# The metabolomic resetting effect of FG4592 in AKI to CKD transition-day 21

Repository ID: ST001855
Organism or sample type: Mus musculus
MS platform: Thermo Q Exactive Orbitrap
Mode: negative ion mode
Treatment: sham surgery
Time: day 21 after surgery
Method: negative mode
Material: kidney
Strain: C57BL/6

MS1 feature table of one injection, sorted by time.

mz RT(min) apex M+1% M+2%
411.243 9.98 3.4e4 - -
576.217 9.98 5.8e4 84 -
171.065 9.99 5.5e4 - -
294.983 9.99 2.7e4 - -
142.050 10.00 3.8e5 - -
438.254 10.00 3.5e4 - -
605.239 10.01 5.0e4 - -
319.177 10.01 4.6e4 - -
199.133 10.01 4.1e4 - -
155.070 10.01 3.5e4 - -
408.244 10.01 3.5e4 - -
266.140 10.01 3.2e4 - -
145.050 10.03 1.3e5 - -
164.009 10.03 7.6e4 - -
129.975 10.03 6.8e4 - -
343.177 10.03 4.5e4 - -
122.023 10.04 4.8e5 - -
94.028 10.04 2.8e4 - -
136.998 10.06 3.0e5 - -
385.088 10.06 2.7e4 - -
189.076 10.06 2.6e4 - -
114.055 10.07 2.4e5 - -
208.054 10.07 2.7e4 - -
167.931 10.07 2.6e4 - -
533.225 10.07 2.6e4 - -
368.093 10.07 2.6e4 - -
213.055 10.08 1.1e5 - -
474.148 10.08 1.0e5 24 42
501.168 10.08 9.5e4 - -
226.966 10.08 4.7e4 - -
424.990 10.08 3.2e4 - -
393.230 10.08 3.0e4 - -
99.044 10.08 2.7e4 - -
146.965 10.08 2.7e5 - -
190.014 10.08 5.8e4 - -
201.906 10.08 3.6e4 - -
250.018 10.08 2.9e4 - -
220.054 10.08 2.7e4 - -
353.234 10.09 3.7e5 - -
207.069 10.09 9.7e4 - -
309.993 10.09 4.7e4 - -
176.011 10.09 2.9e4 - -
294.954 10.09 2.7e4 - -
125.899 10.10 3.5e4 - -
269.140 10.10 2.7e4 - -
389.211 10.10 2.6e4 - -
458.223 10.11 5.8e4 - -
416.230 10.11 3.7e4 - -
371.088 10.11 3.3e4 - -
248.961 10.11 2.7e4 - -
164.046 10.11 2.5e4 - -
354.238 10.12 9.4e4 - -
398.107 10.12 3.8e4 - -
255.161 10.12 2.8e4 - -
355.250 10.12 2.7e4 - -
411.243 10.12 2.6e4 - -
281.140 10.12 3.1e4 - -
155.009 10.12 2.6e4 - -
83.024 10.14 2.9e4 - -
213.088 10.14 2.7e4 - -
622.259 10.15 3.3e4 - -
125.899 10.15 3.0e4 - -
408.243 10.15 2.6e4 - -
553.340 10.16 3.2e4 - -
599.757 10.16 2.6e4 - -
310.203 10.17 8.5e4 - -
135.011 10.17 2.9e4 - -
113.988 10.18 2.6e4 - -
236.979 10.18 2.8e4 - -
383.212 10.19 2.7e5 - -
242.140 10.19 9.0e4 - -
361.210 10.19 4.3e4 - -
140.024 10.19 3.6e4 - -
125.899 10.19 3.2e4 - -
100.932 10.19 3.1e4 - -
305.107 10.19 5.1e4 - -
136.014 10.19 2.8e4 - -
176.046 10.20 2.8e4 - -
180.972 10.21 3.4e4 - -
162.030 10.21 2.9e4 - -
132.056 10.21 2.8e4 - -
150.041 10.21 2.8e4 - -
153.066 10.21 2.6e4 - -
598.248 10.22 1.4e5 76 -
160.935 10.22 2.9e4 - -
123.055 10.22 2.5e4 - -
438.254 10.23 5.0e4 - -
327.967 10.23 2.9e4 - -
240.161 10.24 2.8e5 15 -
209.085 10.24 4.6e4 - -
150.000 10.25 3.5e4 - -
265.145 10.25 3.1e4 - -
207.069 10.25 3.0e4 - -
136.998 10.26 3.1e5 - -
126.904 10.26 1.8e5 - -
386.971 10.26 1.6e5 27 -
125.899 10.26 4.2e4 - -
369.968 10.26 3.7e4 - -
334.996 10.26 3.5e4 - -
151.039 10.28 2.1e5 - -
289.042 10.28 1.9e5 - -
160.039 10.28 1.3e5 - -
380.212 10.28 7.0e4 - -
267.116 10.28 4.0e4 - -
188.056 10.28 3.2e4 - -
177.055 10.28 2.8e4 - -
188.100 10.28 2.6e4 - -
324.021 10.30 5.4e5 - -
172.957 10.30 3.9e5 - -
351.218 10.30 2.4e5 21 -
288.045 10.30 2.2e5 17 -
154.946 10.30 1.9e5 - -
252.161 10.30 1.8e5 - -
169.833 10.30 1.5e5 - -
167.836 10.30 1.2e5 - -
400.999 10.30 1.1e5 - -
371.007 10.30 8.7e4 - -
183.102 10.30 8.4e4 - -
275.097 10.30 7.9e4 - -
155.865 10.30 7.0e4 - -
171.831 10.30 6.7e4 - -
395.211 10.30 5.1e4 - -
387.195 10.30 4.9e4 - -
173.957 10.30 4.2e4 - -
373.003 10.30 4.1e4 - -
565.073 10.30 4.0e4 - -
404.981 10.30 4.0e4 - -
216.854 10.30 3.8e4 - -
169.061 10.30 3.1e4 - -
269.140 10.30 2.8e4 - -
157.930 10.30 2.8e4 - -
383.212 10.31 2.7e5 20 -
301.122 10.31 1.2e5 - -
414.214 10.31 9.1e4 - -
617.244 10.31 6.4e4 65 -
411.243 10.31 6.4e4 - -
173.045 10.31 5.4e4 - -
339.185 10.31 5.1e4 - -
218.963 10.31 4.5e4 - -
436.238 10.31 3.8e4 - -
232.925 10.31 3.8e4 - -
189.076 10.31 3.2e4 - -
139.112 10.31 2.8e4 - -
245.044 10.31 2.5e4 - -
353.234 10.33 8.3e4 - -
392.212 10.33 7.3e4 - -
377.086 10.33 3.5e4 - -
498.291 10.34 1.2e5 - -
281.144 10.34 7.9e4 - -
313.099 10.34 3.3e4 - -
188.092 10.34 2.8e4 - -
291.197 10.34 2.6e4 - -
420.244 10.36 2.6e4 - -
118.015 10.36 2.5e4 - -
165.018 10.37 7.5e4 - -
197.118 10.37 2.8e4 - -
270.172 10.38 6.9e4 - -
267.161 10.38 3.1e4 - -
241.119 10.38 2.7e4 - -
598.248 10.39 1.7e5 64 -
179.034 10.39 3.9e4 - -
118.964 10.39 3.2e4 - -
139.039 10.39 3.0e4 - -
198.077 10.39 2.8e4 - -
87.007 10.41 4.5e5 - -
614.261 10.41 2.1e5 57 -
514.286 10.41 1.1e5 - -
240.161 10.41 1.0e5 - -
213.113 10.41 6.7e4 - -
201.149 10.41 5.6e4 - -
125.043 10.41 4.2e4 - -
460.239 10.41 2.9e4 - -
94.028 10.41 2.5e4 - -
315.161 10.42 6.1e4 - -
378.196 10.42 5.8e4 - -
369.196 10.42 3.9e4 - -
247.098 10.42 2.9e4 - -
225.150 10.42 2.8e4 - -
168.029 10.42 2.7e4 - -
213.088 10.42 2.7e4 - -
193.071 10.42 2.6e4 - -
163.003 10.42 2.5e4 - -
223.028 10.43 1.4e5 - -
241.039 10.43 8.5e4 - -
124.050 10.43 2.8e4 - -
305.179 10.43 2.7e4 - -
394.228 10.44 6.0e5 21 -
364.181 10.44 5.6e4 - -
337.090 10.44 4.3e4 - -
211.134 10.44 3.4e4 - -
119.024 10.44 3.2e4 - -
255.161 10.44 3.1e4 - -
154.014 10.44 2.9e4 - -
381.196 10.45 9.0e4 - -
264.125 10.45 5.5e4 - -
146.081 10.45 3.2e4 - -
438.217 10.45 2.8e4 - -
268.984 10.45 2.7e4 - -
164.926 10.46 2.6e4 - -
397.227 10.47 6.5e5 22 -
144.915 10.47 3.3e4 - -
179.045 10.47 3.2e4 - -
249.150 10.47 2.9e4 - -
194.067 10.47 2.7e4 - -
148.043 10.47 3.3e5 - -
136.998 10.47 3.2e5 - -
125.034 10.47 2.9e5 - -
273.045 10.47 4.1e4 - -
166.993 10.47 3.0e4 - -
145.069 10.47 2.5e4 - -
135.970 10.49 3.6e5 - -
125.899 10.49 3.6e4 - -
255.067 10.51 1.4e5 - -
651.261 10.51 2.5e4 - -
129.975 10.51 6.2e4 - -
240.161 10.51 3.5e4 - -
149.060 10.51 2.6e4 - -
283.062 10.52 2.8e4 - -
132.029 10.53 2.6e4 - -
406.228 10.54 1.1e5 23 -
280.984 10.54 7.3e4 - -
293.177 10.54 2.5e4 - -
252.161 10.54 1.0e5 17 -
344.980 10.54 9.0e4 - -
251.096 10.54 7.6e4 - -
343.996 10.54 2.7e4 - -
136.998 10.55 3.2e5 - -
285.135 10.55 3.1e4 - -
121.943 10.55 3.0e4 - -
208.082 10.55 2.5e4 - -
403.190 10.56 5.9e4 - -
327.076 10.56 3.4e4 - -
362.077 10.56 3.2e4 - -
462.254 10.56 3.2e4 - -
134.888 10.56 2.9e4 - -
250.018 10.56 2.8e4 - -
329.234 10.56 1.6e5 - -
85.028 10.56 3.4e4 - -
155.009 10.56 2.7e4 - -
335.058 10.56 2.5e4 - -
228.160 10.57 3.9e4 - -
125.899 10.58 4.0e4 - -
248.961 10.58 3.3e4 - -
178.902 10.58 2.5e4 - -
152.045 10.59 3.5e4 - -
199.036 10.59 2.6e4 - -
126.055 10.59 2.5e4 - -
394.228 10.60 7.5e4 - -
360.186 10.60 6.0e4 - -
239.165 10.60 5.0e4 - -
189.041 10.60 2.9e4 - -
115.919 10.61 3.3e5 - -
163.050 10.61 3.5e4 - -
124.039 10.62 3.8e5 - -
148.043 10.62 3.6e5 - -
582.253 10.62 7.2e4 45 -
192.038 10.62 4.1e4 - -
295.104 10.62 3.8e4 - -
134.888 10.62 3.3e4 - -
294.064 10.63 4.5e5 9 -
136.998 10.63 3.6e5 - -
137.891 10.63 1.9e5 - -
210.085 10.63 1.3e5 - -
383.212 10.63 1.2e5 - -
309.011 10.63 8.6e4 - -
269.042 10.63 5.4e4 - -
349.004 10.63 5.4e4 - -
162.048 10.63 5.1e4 - -
96.958 10.63 4.9e4 - -
345.061 10.63 4.6e4 - -
484.187 10.63 4.3e4 - -
327.967 10.63 4.0e4 - -
325.203 10.63 4.0e4 - -
118.015 10.63 3.1e4 - -
551.202 10.63 2.9e4 - -
208.054 10.63 2.8e4 - -
220.082 10.63 2.7e4 - -
277.073 10.65 2.7e5 - -
441.161 10.65 2.4e5 25 -
497.138 10.65 2.2e5 33 14
239.096 10.65 1.8e5 - -
383.051 10.65 1.6e5 - -
197.807 10.65 1.6e5 - -
267.045 10.65 1.4e5 - -
195.810 10.65 1.3e5 - -
199.805 10.65 7.4e4 - -
255.823 10.65 5.7e4 - -
216.854 10.65 5.4e4 - -
139.050 10.65 4.9e4 - -
310.990 10.65 4.5e4 - -
121.028 10.66 3.3e5 - -
151.025 10.66 2.5e5 - -
88.039 10.66 2.3e5 - -
121.998 10.66 2.1e5 - -
125.899 10.66 5.3e4 - -
230.122 10.66 4.0e4 - -
257.819 10.66 3.4e4 - -
438.254 10.66 3.3e4 - -
114.935 10.66 2.7e4 - -
343.213 10.67 3.4e4 - -
291.991 10.67 2.8e4 - -
598.248 10.68 1.1e5 71 -
330.237 10.68 3.6e4 - -
391.214 10.68 2.8e4 - -
285.135 10.69 3.8e4 - -
381.196 10.69 3.3e4 - -
150.041 10.69 2.8e4 - -
251.096 10.71 1.3e5 - -
309.993 10.71 8.7e4 - -
211.061 10.71 5.0e4 - -
197.045 10.71 2.5e4 - -
255.087 10.71 2.6e4 - -
275.097 10.72 1.1e5 - -
221.085 10.72 6.2e4 - -
157.918 10.72 4.3e4 - -
430.978 10.72 2.7e4 - -
189.030 10.73 3.7e4 - -
242.176 10.73 3.2e4 - -
136.014 10.73 2.9e4 - -
387.979 10.73 2.9e4 - -
125.034 10.74 2.9e5 - -
129.975 10.74 6.3e4 - -
132.011 10.74 4.2e4 - -
387.115 10.74 3.5e4 - -
218.950 10.74 2.8e4 - -
167.931 10.74 2.6e4 - -
124.039 10.75 3.5e5 - -
102.955 10.75 6.0e4 - -
87.007 10.76 4.3e5 - -
130.050 10.76 2.4e5 - -
169.015 10.76 3.7e4 - -
180.972 10.76 3.6e4 - -
118.029 10.76 2.5e4 - -
136.998 10.77 3.7e5 - -
115.919 10.77 3.6e5 - -
597.240 10.77 6.0e4 78 -
127.002 10.77 3.2e4 - -
371.208 10.78 4.5e5 22 -
121.028 10.78 3.4e5 - -
146.965 10.78 3.4e5 - -
315.161 10.78 6.2e4 - -
395.211 10.78 4.9e4 - -
318.063 10.78 4.2e4 - -
118.931 10.78 3.1e4 - -
313.099 10.78 2.6e4 - -
166.043 10.79 2.5e4 - -
308.993 10.79 3.9e5 - -
348.186 10.79 4.3e4 - -
136.898 10.79 3.8e4 - -
188.056 10.79 3.6e4 - -
121.943 10.79 3.1e4 - -
242.944 10.79 3.1e4 - -
83.024 10.79 3.0e4 - -
248.961 10.79 2.6e4 - -
383.212 10.81 4.1e5 17 -
142.923 10.81 1.7e5 - -
119.946 10.81 6.9e4 - -
139.002 10.81 5.8e4 - -
201.906 10.81 5.4e4 - -
281.117 10.81 5.0e4 - -
125.899 10.81 4.3e4 - -
148.905 10.81 3.5e4 - -
195.077 10.81 2.9e4 - -
308.136 10.81 2.8e4 - -
306.999 10.81 2.5e4 - -
115.919 10.81 3.5e5 - -
150.000 10.81 3.9e4 - -
267.161 10.81 2.9e4 - -
126.928 10.81 2.9e4 - -
278.982 10.81 2.8e4 - -
468.265 10.82 5.9e4 - -
353.234 10.82 4.3e4 - -
134.888 10.82 3.0e4 - -
241.145 10.82 3.0e4 - -
138.001 10.82 2.7e4 - -
149.009 10.82 2.6e4 - -
350.861 10.82 2.6e4 - -
274.881 10.82 2.5e4 - -
177.030 10.83 3.6e4 - -
220.082 10.83 2.6e4 - -
259.192 10.83 4.7e4 - -
247.134 10.83 3.1e4 - -
269.087 10.83 2.9e4 - -
421.188 10.84 8.3e4 - -
619.262 10.84 3.2e4 - -
452.269 10.87 2.8e4 - -
351.041 10.87 3.3e4 - -
249.150 10.87 2.6e4 - -
365.201 10.88 9.8e4 - -
202.072 10.88 2.5e4 - -
221.086 10.89 1.8e5 - -
242.176 10.89 3.2e4 - -
148.043 10.90 3.4e5 - -
397.227 10.90 8.0e4 - -
150.049 10.90 3.4e4 - -
241.120 10.90 2.8e4 - -
306.999 10.90 2.6e4 - -
301.122 10.91 4.5e4 - -
227.165 10.91 3.5e4 - -
181.061 10.91 2.7e4 - -
